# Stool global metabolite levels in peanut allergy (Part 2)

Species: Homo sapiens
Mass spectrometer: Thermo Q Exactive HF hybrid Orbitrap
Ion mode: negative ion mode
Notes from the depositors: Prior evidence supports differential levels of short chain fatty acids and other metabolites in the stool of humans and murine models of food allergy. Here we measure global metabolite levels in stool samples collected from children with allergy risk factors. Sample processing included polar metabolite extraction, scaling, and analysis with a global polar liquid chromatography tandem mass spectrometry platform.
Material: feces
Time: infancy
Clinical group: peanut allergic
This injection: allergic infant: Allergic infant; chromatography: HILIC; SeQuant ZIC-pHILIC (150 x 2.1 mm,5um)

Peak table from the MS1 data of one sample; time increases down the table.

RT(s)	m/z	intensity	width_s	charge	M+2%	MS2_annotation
5	91.003	2.1e6	12	-	-
7	130.086	6.8e6	7	1	-
7	116.071	6.7e6	7	1	-
7	88.039	4.4e6	9	1	-
7	84.008	1.7e6	9	1	-
7	176.071	1.5e6	4	-	-
7	116.928	1.1e6	5	-	-
7	102.055	1.0e6	7	-	-
7	128.035	8.4e5	9	-	-
7	161.045	7.9e5	5	1	3
7	152.082	7.1e5	10	1	4
7	96.969	5.8e5	5	-	-
7	166.957	5.2e5	4	-	-
9	111.019	1.9e6	11	1	5
9	114.055	1.8e6	9	1	-
9	87.044	1.6e6	11	1	31
9	101.060	1.4e6	11	1	-
9	73.028	1.0e6	12	1	-
9	157.123	6.2e5	22	1	-
9	143.107	5.8e5	20	1	-
9	255.233	4.5e5	20	1	-
15	91.021	2.5e6	191	-	-
22	233.166	7.8e5	84	-	-
109	146.965	6.2e5	141	-	-
129	144.975	7.2e5	149	-	-
142	94.980	1.6e6	174	-	-
144	100.985	1.1e6	156	-	-
145	166.054	5.7e5	145	1	2
145	188.939	4.8e5	134	-	-
161	465.305	7.6e5	12	1	3
161	394.174	5.3e5	13	2	-
164	280.125	8.6e5	13	2	-
164	373.169	7.8e5	15	2	-
166	294.620	9.2e6	17	2	-
166	301.628	2.5e6	15	2	-
166	325.185	2.2e6	14	1	3	C18H29O3S-
166	339.200	6.8e5	14	1	4
166	287.612	6.1e5	17	2	-
166	295.618	4.4e5	15	-	-
168	283.265	1.3e6	15	1	-
168	308.138	9.0e5	17	2	-
169	311.169	3.6e6	14	1	3	C17H27O3S-
169	297.153	2.1e6	14	1	3
171	241.118	2.0e6	16	2	-
171	277.146	1.2e6	16	2	-
171	288.122	5.4e5	17	-	-
171	269.629	5.4e5	14	2	-
172	281.249	8.5e6	16	1	1
172	279.233	1.5e6	16	1	-
172	331.192	9.2e5	14	1	-
172	267.151	4.8e5	17	2	-
173	255.233	4.2e6	16	1	-
173	279.615	2.7e6	14	2	-
173	378.102	7.0e5	12	1	-
173	302.617	6.9e5	14	2	-
173	513.289	4.7e5	16	1	-
175	299.259	6.2e6	14	1	-
175	241.217	6.2e5	13	1	-
175	328.162	5.3e5	16	2	-
176	297.244	1.4e6	13	1	-
176	515.305	1.2e6	14	1	-
176	249.115	1.0e6	14	2	-
176	257.176	8.5e5	17	1	-
176	295.228	6.5e5	13	1	-
176	316.135	6.4e5	19	2	-
176	285.144	6.4e5	15	-	-
178	254.623	5.8e6	15	2	-
178	271.228	3.8e6	12	1	-
178	352.086	2.6e6	12	1	2	C16H18NO6S-
178	199.170	6.5e5	12	1	-
180	238.078	4.3e6	14	2	-
182	226.112	3.3e7	17	2	-
182	313.239	3.0e6	13	1	-
182	315.254	1.8e6	13	1	-
182	453.232	1.5e6	15	1	-
182	225.104	1.2e6	17	2	-
182	233.120	7.1e5	14	2	-
182	239.085	5.5e5	14	2	-
182	311.223	4.7e5	15	1	-
183	213.086	1.3e7	14	2	-
183	227.120	3.7e6	16	2	-
183	427.180	3.0e6	14	1	3
183	424.065	1.8e6	12	1	6
183	261.115	9.7e5	17	2	-
183	227.110	9.1e5	15	2	-
183	241.597	8.1e5	12	2	-
183	266.607	5.1e5	12	2	-
183	245.067	5.0e5	16	2	-
183	477.322	4.6e5	17	-	-
183	254.125	4.6e5	16	-	-
183	429.195	4.6e5	14	1	-
185	206.078	3.1e6	14	2	-
185	394.054	1.4e6	12	1	-
185	255.133	1.3e6	17	2	-
185	263.023	9.4e5	12	1	-
187	246.075	2.2e6	31	-	-
187	335.187	4.9e5	14	1	-
190	275.149	1.5e6	21	2	-
190	244.132	1.3e6	16	2	-
190	213.104	1.1e6	14	2	-
